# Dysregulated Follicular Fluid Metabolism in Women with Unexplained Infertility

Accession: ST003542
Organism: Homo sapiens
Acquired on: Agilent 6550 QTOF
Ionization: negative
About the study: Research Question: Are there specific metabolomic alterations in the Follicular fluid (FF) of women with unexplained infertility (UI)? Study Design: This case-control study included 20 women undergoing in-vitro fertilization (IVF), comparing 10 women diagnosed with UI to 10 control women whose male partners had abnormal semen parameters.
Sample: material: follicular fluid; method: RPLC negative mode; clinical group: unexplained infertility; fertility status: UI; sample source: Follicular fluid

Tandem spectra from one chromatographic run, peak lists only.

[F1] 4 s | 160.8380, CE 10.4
mz = { 160.840, 143.860, 118.997, 121.027 };
h = { 1000, 293, 188, 49 };

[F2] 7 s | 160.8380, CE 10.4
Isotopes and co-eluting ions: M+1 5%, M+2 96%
mz = { 160.835, 118.914, 129.865, 114.919, 127.870 };
h = { 1000, 695, 668, 194, 184 };

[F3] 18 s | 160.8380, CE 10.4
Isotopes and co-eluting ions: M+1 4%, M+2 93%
mz = { 160.837, 118.027, 116.897, 116.918, 120.927, 118.006 };
h = { 1000, 822, 562, 527, 180, 102 };

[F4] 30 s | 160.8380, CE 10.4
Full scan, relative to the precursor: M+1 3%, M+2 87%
mz = { 160.837, 116.896, 118.027, 140.999 };
h = { 1000, 273, 259, 105 };

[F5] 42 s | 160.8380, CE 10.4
mz = { 160.838, 119.009, 120.927, 118.001, 119.039 };
h = { 1000, 170, 107, 74, 66 };

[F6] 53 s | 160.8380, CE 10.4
mz = { 160.837, 120.040, 129.863, 120.930, 106.966, 143.863, 118.027, 129.841 };
h = { 1000, 400, 276, 166, 116, 113, 91, 65 };

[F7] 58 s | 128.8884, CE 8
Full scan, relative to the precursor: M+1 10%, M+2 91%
mz = { 128.888, 128.925 };
h = { 1000, 14 };

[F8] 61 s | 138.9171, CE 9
mz = { 109.899, 138.916, 112.920 };
h = { 1000, 704, 562 };

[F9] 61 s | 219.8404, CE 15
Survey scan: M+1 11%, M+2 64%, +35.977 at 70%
mz = { 166.863, 201.832, 203.831, 110.894, 128.879, 219.837, 149.170, 202.827, 184.875, 166.832, 211.218, 109.892, 134.890, 203.810, 154.984, 176.007, 182.944, 185.872, 204.034, 171.911, 203.777, 108.934 };
h = { 1000, 813, 789, 348, 344, 340, 311, 298, 296, 276, 230, 210, 191, 156, 152, 139, 129, 128, 128, 97, 81, 75 };

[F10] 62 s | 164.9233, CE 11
mz = { 120.932, 122.932, 124.935, 120.916, 129.862, 146.978, 122.904 };
h = { 1000, 637, 398, 286, 187, 178, 130 };

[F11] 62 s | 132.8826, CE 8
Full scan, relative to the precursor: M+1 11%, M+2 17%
mz = { 132.883, 132.908 };
h = { 1000, 85 };

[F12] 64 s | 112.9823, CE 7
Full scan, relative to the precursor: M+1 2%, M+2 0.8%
mz = { 112.982 };
h = { 1000 };

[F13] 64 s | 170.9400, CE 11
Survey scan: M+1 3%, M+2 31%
mz = { 112.982, 126.954, 128.936, 127.954 };
h = { 1000, 158, 138, 81 };

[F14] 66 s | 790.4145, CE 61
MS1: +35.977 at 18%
mz = { 154.970, 112.982, 204.966, 248.955 };
h = { 1000, 388, 187, 176 };

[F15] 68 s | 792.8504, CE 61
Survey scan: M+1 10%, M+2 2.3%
mz = { 154.970, 112.983, 204.965, 248.954, 110.982 };
h = { 1000, 524, 207, 206, 41 };

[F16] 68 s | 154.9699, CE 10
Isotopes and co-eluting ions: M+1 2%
mz = { 112.980, 110.982 };
h = { 1000, 686 };

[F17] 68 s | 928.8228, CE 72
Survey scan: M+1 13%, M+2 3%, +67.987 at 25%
mz = { 154.970, 112.982, 248.956, 204.966, 110.981 };
h = { 1000, 362, 229, 160, 85 };

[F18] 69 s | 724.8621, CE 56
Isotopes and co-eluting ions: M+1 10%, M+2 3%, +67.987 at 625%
mz = { 112.981, 154.969, 170.940, 248.956, 204.965, 266.798, 172.939, 270.792, 268.794, 110.971, 208.841, 128.943, 126.953, 210.833, 104.928, 150.884, 264.890, 506.579, 268.758, 365.881, 264.781, 172.908 };
h = { 1000, 930, 487, 435, 434, 291, 219, 211, 201, 166, 163, 157, 125, 121, 118, 117, 117, 116, 109, 105, 103, 103 };

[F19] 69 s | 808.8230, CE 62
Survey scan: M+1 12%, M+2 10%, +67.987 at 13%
mz = { 154.970, 112.982, 248.955, 204.965, 268.797, 170.937 };
h = { 1000, 464, 160, 123, 48, 47 };

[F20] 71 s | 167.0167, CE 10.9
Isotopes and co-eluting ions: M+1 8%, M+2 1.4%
mz = { 124.010, 167.018, 112.984, 153.923, 123.004, 125.016, 108.020 };
h = { 1000, 993, 334, 182, 116, 94, 66 };

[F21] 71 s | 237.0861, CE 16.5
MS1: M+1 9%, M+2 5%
mz = { 237.086, 106.977, 112.983, 207.071, 193.040, 207.044, 103.037, 217.006, 235.074, 135.992, 180.064, 149.054, 134.890, 185.968, 106.998 };
h = { 1000, 123, 70, 31, 24, 24, 24, 22, 14, 14, 14, 11, 10, 6, 6 };

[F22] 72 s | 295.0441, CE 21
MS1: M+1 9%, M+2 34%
mz = { 237.086, 238.087, 239.082 };
h = { 1000, 97, 57 };

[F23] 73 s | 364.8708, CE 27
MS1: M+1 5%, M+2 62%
mz = { 112.982, 154.971, 170.940, 110.982, 126.951, 154.948, 270.931, 178.953, 172.093, 194.001, 259.000, 221.113, 237.092 };
h = { 1000, 560, 285, 146, 142, 109, 77, 65, 44, 43, 42, 41, 41 };

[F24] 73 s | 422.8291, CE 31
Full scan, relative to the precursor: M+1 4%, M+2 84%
mz = { 112.983, 154.969, 170.941, 126.948, 172.939, 128.946, 237.072, 204.964, 110.960, 231.007, 122.998, 239.077, 192.962, 102.944, 218.028, 110.982, 131.068, 240.945, 322.126, 237.987, 174.049, 118.941 };
h = { 1000, 792, 629, 275, 221, 170, 149, 89, 85, 85, 79, 76, 75, 74, 72, 70, 66, 65, 59, 58, 56, 54 };

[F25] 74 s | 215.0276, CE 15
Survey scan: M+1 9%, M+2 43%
mz = { 112.902, 130.994, 127.867, 116.072, 166.988, 146.068, 198.889, 112.983, 125.870, 156.091, 113.094, 171.999, 156.056, 141.977, 126.890 };
h = { 1000, 407, 398, 376, 310, 296, 291, 245, 224, 192, 137, 132, 131, 123, 91 };

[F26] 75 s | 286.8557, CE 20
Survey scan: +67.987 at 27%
mz = { 112.981, 126.951, 128.031, 154.877, 185.037, 128.948, 152.006, 231.002, 194.962, 142.988, 194.016, 178.983, 174.919, 156.954, 138.091, 270.913, 170.940, 266.978, 100.975, 160.909, 154.904, 109.010 };
h = { 1000, 532, 439, 383, 268, 236, 228, 210, 209, 205, 205, 194, 185, 173, 166, 166, 161, 158, 146, 146, 143, 138 };

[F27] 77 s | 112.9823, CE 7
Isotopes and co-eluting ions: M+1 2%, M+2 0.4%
mz = { 112.981, 113.212, 113.017 };
h = { 1000, 231, 188 };

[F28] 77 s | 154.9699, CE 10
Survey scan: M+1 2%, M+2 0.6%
mz = { 112.890, 136.902, 110.905, 119.777 };
h = { 1000, 841, 809, 293 };

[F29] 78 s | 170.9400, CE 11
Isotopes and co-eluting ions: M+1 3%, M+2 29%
mz = { 112.981, 131.080, 126.930, 154.912, 136.947, 108.052 };
h = { 1000, 368, 201, 182, 179, 46 };

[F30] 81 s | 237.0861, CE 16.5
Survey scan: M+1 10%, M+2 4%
mz = { 237.086, 144.858, 193.059, 216.974, 156.992, 138.953, 154.991, 152.027, 109.897, 106.978, 131.063, 194.917, 102.953, 221.015, 120.002, 158.918, 235.069, 110.070, 208.083, 229.002, 135.040, 194.935 };
h = { 1000, 67, 60, 45, 40, 39, 39, 34, 33, 31, 31, 29, 28, 25, 19, 19, 17, 15, 15, 13, 13, 7 };

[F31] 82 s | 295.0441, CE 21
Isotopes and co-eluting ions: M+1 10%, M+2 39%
mz = { 237.086, 238.092 };
h = { 1000, 121 };

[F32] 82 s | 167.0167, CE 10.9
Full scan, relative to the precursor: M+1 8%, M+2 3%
mz = { 167.018, 124.013, 120.936, 112.982, 123.998, 124.946, 123.081, 122.935, 126.873, 137.013, 153.935, 155.914, 122.996, 103.902 };
h = { 1000, 603, 422, 332, 229, 219, 211, 143, 142, 103, 78, 58, 41, 25 };

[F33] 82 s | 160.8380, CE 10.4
mz = { 160.836, 118.914, 117.015, 118.064, 106.028, 147.038, 103.055, 116.917, 142.930 };
h = { 1000, 309, 151, 150, 116, 113, 108, 68, 29 };

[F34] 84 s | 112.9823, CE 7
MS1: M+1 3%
mz = { 112.979 };
h = { 1000 };

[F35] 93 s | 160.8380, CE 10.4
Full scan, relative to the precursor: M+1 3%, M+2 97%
mz = { 160.839, 116.920, 119.031, 118.017 };
h = { 1000, 327, 263, 200 };

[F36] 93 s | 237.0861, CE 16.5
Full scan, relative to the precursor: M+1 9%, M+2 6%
mz = { 237.086, 193.055, 235.053, 218.977, 207.078, 130.888, 216.986, 167.025, 197.950, 188.965, 221.834, 201.831, 194.930, 194.067, 163.017, 144.859, 117.930, 219.841, 124.981, 161.013, 167.829, 134.094 };
h = { 1000, 105, 102, 96, 91, 80, 78, 71, 67, 63, 62, 61, 60, 54, 49, 47, 46, 46, 43, 39, 35, 30 };

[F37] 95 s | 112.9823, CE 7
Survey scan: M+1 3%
mz = { 112.983 };
h = { 1000 };

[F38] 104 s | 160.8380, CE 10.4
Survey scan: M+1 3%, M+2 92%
mz = { 160.836, 140.984, 114.901, 119.024, 143.858, 118.028, 142.983, 116.989 };
h = { 1000, 368, 341, 255, 241, 202, 117, 112 };

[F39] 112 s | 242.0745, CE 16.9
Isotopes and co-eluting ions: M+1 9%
mz = { 168.038, 242.074, 152.991, 148.048, 170.997, 108.948, 152.973, 169.043, 122.960, 169.016, 163.026, 165.087, 203.080, 164.938, 163.070, 170.044, 200.128, 154.000, 210.854, 172.008, 160.907, 204.983 };
h = { 1000, 400, 156, 155, 146, 128, 125, 124, 107, 91, 73, 70, 69, 65, 65, 62, 60, 58, 53, 45, 44, 44 };

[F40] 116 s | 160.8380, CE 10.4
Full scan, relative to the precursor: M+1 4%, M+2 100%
mz = { 160.838, 120.985, 118.028, 120.933 };
h = { 1000, 427, 204, 161 };

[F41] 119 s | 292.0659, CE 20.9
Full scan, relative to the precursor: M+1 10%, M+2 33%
mz = { 242.073, 168.039, 135.083, 243.079, 152.991, 152.981, 171.003, 275.873, 237.086, 237.064, 169.042, 221.139, 153.980, 254.987, 214.903, 205.005, 266.972, 256.854, 146.982, 230.013 };
h = { 1000, 736, 267, 247, 178, 178, 116, 109, 96, 90, 89, 65, 63, 55, 55, 53, 52, 50, 44, 42 };

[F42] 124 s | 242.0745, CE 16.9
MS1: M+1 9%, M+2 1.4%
mz = { 168.039, 168.013, 242.076, 163.072, 170.998, 152.992, 195.134, 169.044, 210.866, 170.978, 174.954, 116.023, 154.978, 229.808, 169.930 };
h = { 1000, 385, 319, 145, 136, 97, 93, 86, 54, 54, 47, 45, 45, 43, 43 };

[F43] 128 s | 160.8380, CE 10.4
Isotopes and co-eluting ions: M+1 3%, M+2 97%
mz = { 160.838, 118.027, 119.024, 144.888, 147.042 };
h = { 1000, 476, 282, 122, 66 };

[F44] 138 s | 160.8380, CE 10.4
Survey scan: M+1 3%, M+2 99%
mz = { 160.839, 129.850, 120.919, 142.991 };
h = { 1000, 99, 84, 75 };

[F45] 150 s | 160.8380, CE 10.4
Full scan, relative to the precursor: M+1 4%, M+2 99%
mz = { 160.839, 119.032, 143.854, 107.042, 113.020, 116.887 };
h = { 1000, 514, 467, 375, 241, 191 };

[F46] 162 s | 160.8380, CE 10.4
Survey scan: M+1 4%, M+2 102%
mz = { 160.838, 118.033, 120.935, 140.990, 116.917 };
h = { 1000, 190, 168, 74, 59 };

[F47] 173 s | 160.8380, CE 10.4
mz = { 160.839, 118.027, 126.880, 125.866, 124.881 };
h = { 1000, 507, 157, 88, 38 };

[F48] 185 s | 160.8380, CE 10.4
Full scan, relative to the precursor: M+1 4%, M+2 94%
mz = { 160.837, 121.005, 118.921, 114.982, 115.001 };
h = { 1000, 499, 196, 122, 28 };

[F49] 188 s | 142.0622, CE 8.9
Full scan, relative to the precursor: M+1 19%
mz = { 142.061, 116.035, 116.045, 117.038, 112.894 };
h = { 1000, 177, 107, 42, 36 };

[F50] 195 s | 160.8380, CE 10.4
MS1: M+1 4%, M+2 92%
mz = { 160.839, 143.863 };
h = { 1000, 153 };

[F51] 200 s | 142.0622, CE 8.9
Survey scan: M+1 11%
mz = { 142.063, 140.046, 116.047, 117.038, 102.032 };
h = { 1000, 172, 109, 60, 56 };

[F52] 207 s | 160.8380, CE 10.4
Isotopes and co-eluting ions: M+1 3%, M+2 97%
mz = { 160.839, 142.989, 140.993, 118.895, 118.986, 118.012 };
h = { 1000, 530, 393, 346, 179, 58 };

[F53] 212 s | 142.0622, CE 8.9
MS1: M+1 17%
mz = { 142.062, 116.047 };
h = { 1000, 88 };

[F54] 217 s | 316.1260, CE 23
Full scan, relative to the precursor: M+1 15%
mz = { 107.995, 316.126, 288.093, 109.003, 178.080, 237.966, 146.852, 137.009, 103.002, 229.022, 219.774, 221.807, 203.815, 177.065, 219.836, 200.991, 259.998 };
h = { 1000, 359, 294, 117, 105, 82, 80, 80, 70, 60, 52, 48, 46, 46, 41, 41, 40 };

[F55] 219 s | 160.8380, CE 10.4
mz = { 160.839, 119.012, 118.906, 143.854, 129.866, 118.023 };
h = { 1000, 331, 309, 239, 166, 47 };

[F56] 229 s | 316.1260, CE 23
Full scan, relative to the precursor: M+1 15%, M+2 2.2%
mz = { 107.996, 288.096, 178.079, 316.125, 177.075, 109.003, 289.085, 289.069, 244.035, 179.084, 112.961, 177.053, 261.839, 128.892, 149.016, 229.022, 206.088 };
h = { 1000, 471, 299, 183, 118, 115, 110, 95, 92, 91, 86, 70, 69, 54, 54, 50, 41 };

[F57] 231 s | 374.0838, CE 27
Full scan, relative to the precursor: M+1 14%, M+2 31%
mz = { 107.994, 316.126, 288.094, 317.128, 178.084, 316.078, 178.060, 206.115, 242.977, 289.080, 229.022, 265.988, 113.005, 149.025, 167.002, 118.991, 316.977, 112.983, 208.993, 259.928, 150.029, 296.093 };
h = { 1000, 897, 550, 312, 147, 134, 117, 111, 89, 79, 77, 65, 62, 61, 60, 60, 59, 58, 58, 56, 54, 52 };

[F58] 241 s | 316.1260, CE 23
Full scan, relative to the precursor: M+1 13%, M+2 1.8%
mz = { 107.995, 316.127, 288.093, 109.003, 179.082, 178.085, 289.101, 288.063, 206.105, 226.972, 108.992, 151.895, 136.010 };
h = { 1000, 213, 114, 99, 89, 89, 84, 83, 71, 54, 54, 53, 47 };

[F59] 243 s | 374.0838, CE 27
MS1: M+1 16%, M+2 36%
mz = { 107.993, 316.125, 288.097, 178.083, 317.130, 288.055, 289.100, 178.066, 316.079, 317.091, 206.111, 177.077, 150.029, 178.107, 222.967, 244.940, 125.018, 144.867, 229.022, 257.031, 142.021, 109.021 };
h = { 1000, 651, 569, 153, 152, 116, 112, 101, 101, 92, 87, 64, 62, 57, 52, 49, 49, 46, 45, 44, 44, 43 };

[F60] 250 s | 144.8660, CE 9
mz = { 144.857, 145.001, 144.892 };
h = { 1000, 718, 495 };
